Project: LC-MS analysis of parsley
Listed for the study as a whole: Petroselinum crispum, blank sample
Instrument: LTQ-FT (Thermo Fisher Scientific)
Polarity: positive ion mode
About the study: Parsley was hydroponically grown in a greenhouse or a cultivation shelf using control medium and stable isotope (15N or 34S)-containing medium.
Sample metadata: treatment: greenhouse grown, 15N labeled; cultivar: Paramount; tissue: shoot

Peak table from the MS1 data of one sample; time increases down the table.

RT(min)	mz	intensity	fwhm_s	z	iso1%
9.37	257.9769	3.6e4	8	-	-
9.40	650.0721	5.5e4	7	-	-
9.40	736.7469	5.0e4	15	-	-
9.40	1227.8843	2.4e4	19	-	-
9.43	581.6518	5.6e4	21	-	-
9.43	690.7041	4.4e4	25	-	-
9.43	552.5690	2.7e4	19	-	-
9.52	690.6950	6.0e4	15	-	-
9.55	241.9994	8.4e4	15	-	-
9.55	257.9769	7.2e4	11	-	-
9.55	423.9544	4.2e4	17	-	-
9.55	526.2572	3.9e4	23	-	-
9.55	650.0853	3.3e4	13	-	-
9.55	334.8913	2.4e4	19	-	-
9.59	213.0177	8.7e4	25	-	-
9.59	151.0347	5.3e4	19	-	-
9.59	192.0611	5.1e4	47	-	-
9.62	208.0385	3.2e4	35	-	-
9.65	613.9365	1.1e5	36	-	-
9.65	690.6721	1.0e5	21	-	-
9.65	197.0406	8.4e4	21	-	-
9.65	442.0353	7.0e4	19	-	-
9.65	267.0130	6.9e4	39	-	-
9.65	850.0521	6.4e4	12	-	-
9.65	409.2955	5.8e4	24	-	-
9.65	502.3122	5.6e4	21	-	-
9.65	920.8892	5.2e4	34	-	-
9.65	789.3355	5.1e4	21	-	-
9.65	381.0667	4.8e4	23	-	-
9.65	283.0258	4.4e4	15	-	-
9.65	356.4820	4.3e4	17	-	-
9.65	239.9659	2.8e4	41	-	-
9.65	425.0353	2.6e4	28	-	-
9.69	480.4744	9.6e4	28	-	-
9.69	736.7159	9.1e4	15	-	-
9.69	266.0162	6.8e4	32	-	-
9.69	1227.8495	4.5e4	40	-	-
9.69	282.9904	4.2e4	14	-	-
9.69	234.9610	2.6e4	19	-	-
9.69	167.0121	2.4e4	23	-	-
9.72	581.6343	1.3e5	25	-	-
9.72	526.2421	1.2e5	39	-	-
9.75	650.0464	1.3e5	21	-	-
9.75	241.9994	1.1e5	15	-	-
9.75	650.0262	3.7e4	30	-	-
9.75	480.4628	3.7e4	27	-	-
9.75	259.9738	2.5e4	24	-	-
9.78	442.0450	5.1e4	45	-	-
9.78	439.9320	4.8e4	32	-	-
9.78	526.2200	4.7e4	17	-	-
9.78	243.9970	3.5e4	25	-	-
9.78	581.6030	3.4e4	7	-	-
9.78	218.9835	3.3e4	34	-	-
9.78	425.0467	2.5e4	47	-	-
9.81	213.0181	1.2e5	32	-	-
9.81	192.0617	6.4e4	43	-	-
9.81	369.9239	3.4e4	30	-	-
9.84	552.5563	7.7e4	26	-	-
9.84	480.4843	7.6e4	41	-	-
9.84	151.0353	4.2e4	22	-	-
9.84	167.0125	3.4e4	23	-	-
9.87	736.7265	9.4e4	32	-	-
9.87	690.6814	9.4e4	30	-	-
9.87	552.5428	9.4e4	26	-	-
9.87	1105.0701	8.0e4	39	-	-
9.87	442.0390	7.4e4	18	-	-
9.87	850.0657	6.6e4	43	-	-
9.87	789.3482	6.1e4	37	-	-
9.87	1004.6140	4.9e4	42	-	-
9.87	208.0392	4.3e4	13	-	-
9.87	381.0699	4.2e4	28	-	-
9.87	502.3197	4.2e4	41	-	-
9.87	381.0749	4.2e4	39	-	-
9.87	283.0260	3.8e4	22	-	-
9.87	239.9666	3.3e4	26	-	-
9.87	371.9574	2.9e4	38	-	-
9.87	334.8790	2.9e4	32	-	-
9.87	499.8821	2.9e4	28	-	-
9.87	553.9120	2.6e4	28	-	-
9.87	171.9915	2.4e4	20	-	-
9.87	736.6928	2.4e4	28	-	-
9.90	241.9995	1.0e5	11	1	27
9.90	197.0407	7.8e4	24	-	-
9.90	151.0348	7.6e4	32	-	-
9.90	480.4899	7.2e4	41	-	-
9.90	442.0503	6.2e4	32	-	-
9.90	789.3606	5.0e4	22	-	-
9.90	394.9730	3.3e4	28	-	-
9.90	381.0797	3.1e4	51	-	-
9.90	169.0458	2.6e4	34	-	-
9.90	185.0234	2.6e4	17	-	-
9.90	425.9522	2.4e4	35	-	-
9.93	257.9770	1.3e5	26	1	20
9.93	526.2490	1.2e5	13	-	-
9.93	581.6417	1.2e5	16	-	-
9.93	613.9521	9.8e4	18	-	-
9.93	650.0750	9.7e4	9	-	-
9.93	736.7405	8.2e4	20	-	-
9.93	690.6946	8.1e4	16	-	-
9.93	266.0166	4.5e4	19	-	-
9.93	1227.8714	4.3e4	19	-	-
9.93	1004.6320	4.0e4	15	-	-
9.93	409.3108	4.0e4	9	-	-
9.93	502.3329	3.7e4	11	-	-
9.93	243.0003	3.4e4	20	-	-
9.93	581.6765	2.4e4	18	-	-
9.93	526.2759	2.4e4	24	-	-
9.96	581.6605	6.0e4	13	-	-
9.96	483.9046	5.5e4	20	-	-
9.96	690.7065	4.7e4	9	-	-
9.96	167.0128	4.5e4	13	-	-
9.96	234.9610	3.7e4	20	-	-
9.96	650.0915	3.7e4	15	-	-
9.96	409.3174	3.5e4	9	-	-
9.96	190.0017	3.4e4	32	-	-
9.96	273.9543	3.1e4	28	-	-
9.96	169.0452	3.1e4	13	-	-
9.96	613.8615	2.8e4	20	-	-
9.96	299.0034	2.5e4	23	-	-
9.99	650.0649	1.1e5	13	-	-
9.99	197.0399	8.1e4	22	-	-
9.99	409.3052	5.1e4	36	-	-
9.99	281.9937	4.8e4	13	-	-
9.99	409.3006	4.1e4	41	-	-
9.99	410.9505	4.0e4	17	-	-
9.99	390.4370	2.8e4	15	-	-
10.02	650.0371	1.2e5	7	-	-
10.02	613.9258	9.9e4	7	-	-
10.02	690.6620	8.9e4	7	-	-
10.02	480.4675	8.6e4	7	-	-
10.02	552.5351	8.0e4	7	-	-
10.02	442.0308	6.7e4	7	-	-
10.02	282.9905	5.2e4	7	-	-
10.02	502.3068	4.1e4	7	-	-
10.02	447.4268	2.6e4	24	-	-
10.02	460.4463	2.4e4	30	-	-
10.05	208.0393	5.9e4	15	-	-
10.05	296.9704	5.7e4	24	-	-
10.05	369.9243	2.9e4	15	-	-
10.05	259.9746	2.4e4	20	-	-
10.08	356.4893	3.1e4	45	-	-
10.08	394.9733	2.6e4	11	-	-
10.11	581.6472	9.6e4	8	-	-
10.11	526.2547	8.2e4	17	-	-
10.11	650.0744	8.1e4	14	-	-
10.11	613.9620	7.1e4	21	-	-
10.80	669.6727	5.7e4	12	1	52
10.80	610.7189	5.0e4	14	-	-
10.80	668.6739	4.9e4	12	-	-
10.80	584.7119	3.7e4	12	-	-
10.80	862.6027	3.5e4	12	1	16
10.80	585.7109	3.5e4	12	-	-
10.80	778.6415	3.2e4	14	1	17
10.80	871.5896	2.5e4	8	1	57
10.83	962.5381	6.6e4	12	1	45
10.83	753.6341	6.0e4	12	1	58
10.83	1046.4997	5.1e4	10	1	33
10.83	526.7575	4.8e4	14	-	-
10.83	752.6351	4.8e4	10	-	-
10.83	837.5959	4.6e4	10	1	74
10.83	694.6805	4.4e4	14	1	18
10.83	442.7960	3.9e4	16	-	-
10.83	798.6119	3.6e4	10	-	-
10.83	358.8347	3.5e4	16	-	-
10.83	882.5727	3.4e4	16	-	-
10.83	921.5567	3.2e4	10	1	63
10.83	630.6888	3.2e4	14	-	-
10.83	714.6503	3.2e4	14	-	-
10.83	546.7278	3.1e4	14	-	-
10.83	703.6668	3.0e4	12	1	59
10.83	612.7171	2.9e4	14	-	-
10.83	836.5969	2.9e4	10	-	-
10.83	946.5657	2.8e4	10	1	18
10.83	208.8840	2.8e4	26	-	-
10.83	619.7050	2.6e4	8	1	36
10.83	745.6474	2.5e4	12	1	51
10.86	206.8859	1.2e5	25	-	-
10.86	581.6278	3.3e4	11	-	-
10.86	526.2350	3.1e4	13	-	-
10.90	206.8851	6.5e4	25	-	-
10.90	714.6316	3.3e4	7	-	-
10.90	629.6709	2.8e4	7	-	-
10.90	756.6119	2.5e4	8	-	-
10.90	1138.4148	2.4e4	7	-	-
10.90	843.5528	2.4e4	7	-	-
10.93	634.6473	9.8e4	17	-	-
10.93	800.5723	9.4e4	17	1	25
10.93	717.6091	3.3e4	13	-	-
10.93	675.6290	3.3e4	15	-	-
10.96	298.8018	4.4e4	13	-	-
10.96	890.4901	3.7e4	15	-	-
10.96	635.6275	3.4e4	9	-	-
10.96	976.4496	3.0e4	11	-	-
10.96	616.6754	2.9e4	17	-	-
10.96	591.6677	2.9e4	13	-	-
10.96	720.5879	2.7e4	11	1	54
10.96	674.6301	2.4e4	15	-	-
10.96	287.1619	2.3e4	32	-	-
10.99	638.6057	9.7e4	11	-	-
10.99	722.5670	9.2e4	11	1	18
10.99	470.6827	7.8e4	11	-	-
10.99	466.7247	7.2e4	17	-	-
10.99	806.5288	6.9e4	11	1	33
10.99	382.7631	6.6e4	11	-	-
10.99	640.6038	5.5e4	11	-	-
10.99	892.4877	4.0e4	11	-	-
10.99	636.6267	3.7e4	11	1	47
10.99	678.6071	3.3e4	11	1	56
10.99	581.6359	3.3e4	9	-	-
10.99	593.6470	3.0e4	7	-	-
10.99	650.0614	2.9e4	25	-	-
10.99	814.4820	2.7e4	7	-	-
10.99	472.6810	2.6e4	11	-	-
10.99	706.5931	2.6e4	11	-	-
10.99	974.4512	2.6e4	11	-	-
10.99	552.6645	2.5e4	9	1	57
10.99	258.8479	2.4e4	8	-	-
10.99	590.6686	2.4e4	11	-	-
11.02	432.7270	6.4e4	9	-	-
11.02	212.8424	5.9e4	11	-	-
11.02	594.6459	3.0e4	11	1	59
11.02	681.5853	2.8e4	7	1	45
11.02	762.5682	2.6e4	11	-	-
11.02	532.7138	2.6e4	15	-	-
11.02	606.6064	2.6e4	7	-	-
11.02	467.7043	2.5e4	7	-	-
11.05	716.6105	1.2e5	17	-	-
11.05	636.6455	2.5e4	15	-	-
11.05	804.5678	2.4e4	17	-	-
11.08	718.6085	8.2e4	17	-	-
11.08	802.5701	7.9e4	17	-	-
11.08	884.5340	6.9e4	17	1	29
11.08	968.4953	4.7e4	8	1	25
11.08	671.6520	4.0e4	8	-	-
11.08	630.6703	3.9e4	10	-	-
11.08	714.6317	3.9e4	10	-	-
11.08	629.6715	3.9e4	12	-	-
11.08	1054.4551	3.7e4	10	-	-
11.08	631.6694	3.4e4	12	-	-
11.08	756.6123	3.4e4	10	-	-
11.08	1052.4567	3.3e4	8	-	-
11.08	1136.4173	2.5e4	10	-	-
11.12	672.6509	3.3e4	10	-	-
11.12	757.6113	3.0e4	10	-	-
11.12	798.5962	2.6e4	6	-	-
11.15	526.2273	3.0e4	21	-	-
11.15	650.0449	3.0e4	8	-	-
11.15	613.9358	2.7e4	23	-	-
11.19	526.2202	3.5e4	6	-	-
11.19	274.8733	3.4e4	19	-	-
11.19	745.6474	3.3e4	12	-	-
11.19	420.9102	3.0e4	10	-	-
11.19	946.5656	2.4e4	30	-	-
11.22	778.6422	4.2e4	28	1	19
11.22	660.6869	3.0e4	24	-	-
11.22	612.7173	2.9e4	30	-	-
11.22	542.8276	2.8e4	12	-	-
11.22	504.8719	2.7e4	10	-	-
11.22	794.7126	2.7e4	10	-	-
11.22	920.5573	2.7e4	24	-	-
11.22	710.7511	2.6e4	12	-	-
11.22	626.7891	2.5e4	12	-	-
11.22	871.5891	2.5e4	24	1	89
11.24	753.6344	9.5e4	26	-	-
11.24	526.7577	5.4e4	28	-	-
11.24	862.6037	3.9e4	26	-	-
11.24	661.6863	3.3e4	14	1	55
11.24	881.5754	3.2e4	26	-	-
11.24	864.6018	2.8e4	26	-	-
11.24	744.6483	2.5e4	28	-	-
11.24	829.6087	2.4e4	17	1	64
11.26	837.5966	7.9e4	26	1	69
11.26	795.6148	7.5e4	26	-	-
11.26	610.7192	5.8e4	30	-	-
11.26	694.6811	5.3e4	28	-	-
11.26	836.5970	5.2e4	12	-	-
11.26	963.5393	4.9e4	26	-	-
11.26	922.5569	4.1e4	26	1	38
11.26	358.8347	4.1e4	28	-	-
11.26	586.7101	3.8e4	26	-	-
11.26	1005.5193	3.4e4	12	1	90
11.26	703.6666	3.4e4	26	1	60
11.26	696.6789	3.2e4	17	-	-
11.26	713.6532	2.9e4	28	-	-
11.26	619.7051	2.8e4	24	1	61
11.26	618.7060	2.7e4	18	-	-
11.26	1216.4215	2.4e4	28	-	-
11.29	752.6355	5.9e4	28	-	-
11.29	581.6418	5.5e4	32	-	-
11.29	442.7961	4.9e4	28	-	-
11.29	613.9539	4.1e4	35	-	-
11.29	690.6968	3.6e4	24	-	-
11.36	464.7361	1.3e5	10	-	-
11.36	594.7032	1.3e5	10	-	-
11.36	716.6204	1.2e5	10	-	-
11.36	380.7746	1.1e5	10	-	-
11.36	342.8186	9.6e4	10	-	-
11.36	800.5827	8.8e4	10	-	-
11.36	718.6185	8.1e4	10	-	-
11.36	884.5428	7.8e4	12	-	-
11.36	678.6646	7.7e4	12	-	-
11.36	632.6592	7.4e4	10	-	-
11.36	630.6757	7.2e4	12	1	56
11.36	886.5410	6.7e4	10	-	-
11.36	629.6764	5.6e4	12	-	-
11.36	596.7013	5.6e4	10	-	-
11.36	970.5038	5.6e4	10	-	-
11.36	466.7343	5.2e4	10	-	-
11.36	258.8574	5.1e4	10	-	-
11.36	672.6559	5.1e4	12	-	-
11.36	968.5048	5.1e4	10	-	-
11.36	1052.4643	4.8e4	10	-	-
11.36	713.6372	4.6e4	13	-	-
11.36	1054.4654	4.5e4	10	-	-
11.36	755.6193	4.5e4	12	-	-
11.36	634.6570	4.3e4	10	-	-
11.36	756.6170	4.2e4	10	-	-
11.36	673.6554	3.9e4	13	-	-
11.36	715.6355	3.8e4	13	-	-
11.36	382.7727	3.3e4	10	-	-
11.36	799.5970	3.3e4	10	-	-
11.36	762.6255	3.3e4	10	-	-
11.36	344.8167	3.2e4	10	-	-
11.36	883.5586	3.0e4	8	-	-
11.36	1138.4265	3.0e4	10	-	-
11.36	839.5790	2.8e4	18	-	-
11.36	296.8132	2.7e4	8	-	-
11.36	510.7415	2.7e4	8	-	-
11.36	882.5541	2.6e4	10	-	-
11.36	888.5389	2.4e4	10	-	-
11.39	802.5801	6.6e4	12	-	-
11.39	671.6570	5.4e4	10	-	-
11.39	680.6624	4.9e4	10	-	-
11.39	548.6976	4.3e4	10	-	-
11.39	757.6161	4.2e4	12	-	-
11.39	840.5791	3.9e4	12	1	65
11.39	924.5397	3.4e4	14	1	55
11.39	208.8832	3.3e4	26	-	-
11.39	587.6954	2.6e4	8	-	-
11.43	585.7112	6.9e4	28	-	-
11.43	921.5567	4.1e4	24	-	-
11.43	168.9294	3.8e4	36	-	-
11.46	962.5390	1.3e5	28	-	-
11.46	964.5377	1.2e5	28	1	23
11.46	669.6731	1.1e5	28	1	62
11.46	668.6740	9.7e4	28	-	-
11.46	1048.4988	7.0e4	26	-	-
11.46	584.7123	6.5e4	28	-	-
11.46	754.6335	6.2e4	26	1	41
11.46	1046.5007	6.2e4	28	1	42
11.46	526.2397	5.1e4	22	-	-
11.46	650.0558	4.9e4	13	-	-
11.46	613.9423	4.0e4	23	-	-
11.46	1132.4598	3.9e4	11	-	-
11.46	480.4868	3.7e4	49	-	-
11.46	378.8048	3.6e4	26	-	-
11.46	654.7869	3.2e4	9	-	-
11.46	626.6759	3.0e4	26	-	-
11.46	1050.4989	2.9e4	11	-	-
11.46	1130.4616	2.9e4	26	-	-
11.46	442.0423	2.4e4	13	-	-
11.49	630.6893	7.4e4	28	-	-
11.49	546.7280	6.7e4	28	-	-
11.49	882.5733	6.3e4	30	-	-
11.49	706.6392	5.4e4	7	-	-
11.49	191.1532	5.2e4	15	-	-
11.49	208.8841	5.2e4	28	-	-
11.49	168.9301	4.2e4	34	-	-
11.49	665.6567	3.9e4	7	-	-
11.49	749.6192	3.7e4	7	-	-
11.49	736.7401	3.7e4	38	-	-
11.49	542.7194	3.1e4	28	-	-
11.49	832.5814	2.9e4	7	1	63
11.49	1105.0911	2.9e4	30	-	-
11.49	145.4235	2.8e4	28	-	-
11.52	616.6644	9.7e4	11	-	-
11.52	532.7027	9.1e4	9	-	-
11.52	702.6236	8.7e4	9	-	-
11.52	618.6618	8.6e4	11	-	-
11.52	700.6258	8.5e4	9	-	-
11.52	786.5852	8.4e4	7	1	19
11.52	448.7413	7.9e4	11	-	-
11.52	870.5463	7.7e4	9	-	-
11.52	784.5872	7.6e4	9	-	-
11.52	714.6503	7.6e4	30	-	-
11.52	364.7798	6.8e4	9	-	-
11.52	534.7005	6.6e4	9	-	-
11.52	868.5486	6.4e4	9	-	-
11.52	462.7664	5.7e4	32	-	-
11.52	450.7390	5.0e4	9	-	-
11.52	664.6586	4.8e4	9	-	-
11.52	622.6775	4.6e4	7	-	-
11.52	954.5090	4.5e4	9	-	-
11.52	872.5459	4.1e4	7	-	-
11.52	621.6789	3.7e4	7	-	-
11.52	580.6967	3.7e4	7	1	55
11.52	366.7771	3.6e4	9	-	-
11.52	704.6212	3.5e4	9	-	-
11.52	623.6766	3.4e4	7	-	-
11.52	620.6595	3.3e4	11	-	-
